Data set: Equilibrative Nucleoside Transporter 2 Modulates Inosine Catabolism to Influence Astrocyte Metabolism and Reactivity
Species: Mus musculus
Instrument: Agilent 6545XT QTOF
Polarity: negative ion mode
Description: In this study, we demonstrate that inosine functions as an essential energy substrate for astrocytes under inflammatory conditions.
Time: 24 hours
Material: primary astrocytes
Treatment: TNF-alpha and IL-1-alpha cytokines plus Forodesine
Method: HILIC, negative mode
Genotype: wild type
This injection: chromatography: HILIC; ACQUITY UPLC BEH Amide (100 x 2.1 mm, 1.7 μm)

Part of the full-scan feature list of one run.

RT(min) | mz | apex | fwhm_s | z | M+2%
1.87 | 88.0 | 6.3e2 | 3 | - | -
1.87 | 223.0 | 6.0e2 | 2 | - | -
1.87 | 146.0 | 5.9e2 | 2 | - | -
1.88 | 258.9 | 3.4e3 | 2 | - | -
1.88 | 200.0 | 2.1e3 | 4 | - | -
1.88 | 257.9 | 8.6e2 | 4 | - | -
1.89 | 234.0 | 5.5e2 | 2 | - | -
1.89 | 181.0 | 4.9e2 | 6 | - | -
1.90 | 97.0 | 1.7e3 | 7 | - | -
1.90 | 199.0 | 1.4e3 | 3 | - | -
2.06 | 199.0 | 7.6e2 | 4 | - | -
2.10 | 258.9 | 3.8e3 | 4 | 1 | -
2.10 | 94.9 | 1.0e3 | 8 | - | -
2.10 | 146.0 | 9.8e2 | 5 | - | -
2.10 | 257.9 | 6.9e2 | 5 | - | -
2.10 | 203.0 | 5.0e2 | 2 | - | -
2.10 | 97.0 | 4.6e2 | 3 | - | -
2.11 | 83.0 | 1.3e4 | 7 | - | -
2.11 | 85.0 | 3.9e3 | 7 | - | -
2.11 | 232.9 | 5.6e2 | 4 | - | -
2.11 | 130.9 | 5.1e2 | 2 | - | -
2.12 | 98.9 | 2.0e5 | 35 | 1 | 24
2.12 | 92.9 | 1.7e3 | 9 | - | -
2.12 | 67.0 | 6.5e2 | 38 | - | -
2.13 | 160.8 | 4.4e2 | 6 | - | -
2.14 | 118.0 | 4.6e2 | 5 | - | -
2.14 | 162.8 | 4.3e2 | 7 | - | -
2.14 | 219.0 | 3.9e2 | 5 | - | -
2.15 | 175.1 | 4.0e2 | 5 | - | -
2.15 | 157.0 | 9.4e2 | 7 | - | -
2.21 | 164.1 | 6.0e2 | 6 | - | -
2.23 | 267.1 | 1.1e3 | 14 | - | -
2.24 | 89.0 | 9.0e2 | 7 | - | -
2.30 | 355.1 | 7.9e2 | 10 | - | -
2.34 | 159.1 | 1.6e3 | 5 | - | -
2.35 | 260.1 | 4.4e3 | 5 | 1 | -
2.35 | 216.1 | 2.1e3 | 5 | - | -
2.38 | 218.1 | 1.6e3 | 5 | - | -
2.39 | 329.1 | 4.0e2 | 3 | - | -
2.40 | 141.0 | 6.6e2 | 7 | - | -
2.40 | 154.9 | 4.4e2 | 23 | - | -
2.42 | 65.0 | 4.0e2 | 3 | - | -
2.43 | 59.0 | 4.8e2 | 12 | - | -
2.44 | 130.1 | 1.6e3 | 15 | - | -
2.45 | 72.0 | 9.5e2 | 2 | - | -
2.48 | 197.0 | 1.3e3 | 7 | - | -
2.48 | 117.0 | 8.7e2 | 5 | - | -
2.48 | 451.0 | 4.3e2 | 3 | - | -
2.48 | 236.0 | 3.7e2 | 4 | - | -
2.49 | 214.0 | 5.1e4 | 4 | 1 | 22
2.49 | 134.1 | 7.1e2 | 3 | - | -
2.50 | 199.0 | 3.9e2 | 10 | - | -
2.50 | 140.0 | 3.8e2 | 2 | - | -
2.52 | 108.0 | 3.7e2 | 3 | - | -
2.54 | 151.0 | 3.6e3 | 4 | - | -
2.54 | 148.0 | 1.2e3 | 3 | - | -
2.54 | 219.0 | 1.2e3 | 3 | - | -
2.54 | 328.0 | 9.0e2 | 3 | - | -
2.54 | 334.1 | 7.4e2 | 3 | - | -
2.55 | 212.0 | 1.7e3 | 3 | - | -
2.55 | 217.0 | 4.7e2 | 6 | - | -
2.57 | 128.0 | 7.6e3 | 3 | 1 | -
2.57 | 237.1 | 3.6e3 | 3 | - | -
2.58 | 146.0 | 6.7e2 | 3 | - | -
2.58 | 74.0 | 4.0e2 | 2 | - | -
2.60 | 165.0 | 1.1e3 | 20 | - | -
2.63 | 77.0 | 1.6e3 | 33 | - | -
2.64 | 141.0 | 4.0e2 | 3 | - | -
2.65 | 173.0 | 5.4e2 | 13 | - | -
2.65 | 59.0 | 3.8e2 | 11 | - | -
2.68 | 121.0 | 4.0e3 | 48 | - | -
2.68 | 77.0 | 1.9e3 | 69 | - | -
2.70 | 146.0 | 1.0e3 | 18 | - | -
2.71 | 249.0 | 1.5e3 | 8 | - | -
2.76 | 190.0 | 4.6e2 | 37 | - | -
2.82 | 271.0 | 1.9e3 | 12 | - | -
2.87 | 352.1 | 2.7e3 | 2 | - | -
2.88 | 59.0 | 6.8e2 | 5 | - | -
2.88 | 141.0 | 4.6e2 | 6 | - | -
2.92 | 180.1 | 5.6e2 | 11 | - | -
2.95 | 116.1 | 7.1e2 | 9 | - | -
2.99 | 124.0 | 6.0e4 | 9 | - | -
3.00 | 237.1 | 9.5e2 | 4 | - | -
3.00 | 181.1 | 4.0e2 | 3 | - | -
3.03 | 128.0 | 3.5e3 | 5 | - | -
3.05 | 124.0 | 1.1e5 | 5 | 1 | 3
3.05 | 80.0 | 4.3e4 | 5 | 1 | 3
3.05 | 249.0 | 2.5e3 | 5 | - | -
3.08 | 271.0 | 1.6e3 | 12 | - | -
3.12 | 67.0 | 4.2e2 | 8 | - | -
3.13 | 217.0 | 1.6e3 | 14 | - | -
3.13 | 201.0 | 1.3e3 | 27 | - | -
3.14 | 181.1 | 8.9e2 | 7 | - | -
3.15 | 249.0 | 1.5e3 | 70 | - | -
3.19 | 187.1 | 5.4e2 | 5 | - | -
3.21 | 173.0 | 1.1e3 | 9 | - | -
3.24 | 154.9 | 7.9e2 | 10 | - | -
3.25 | 135.0 | 7.8e2 | 8 | - | -
3.26 | 95.0 | 6.9e2 | 45 | - | -
3.29 | 119.0 | 3.8e3 | 2 | - | -
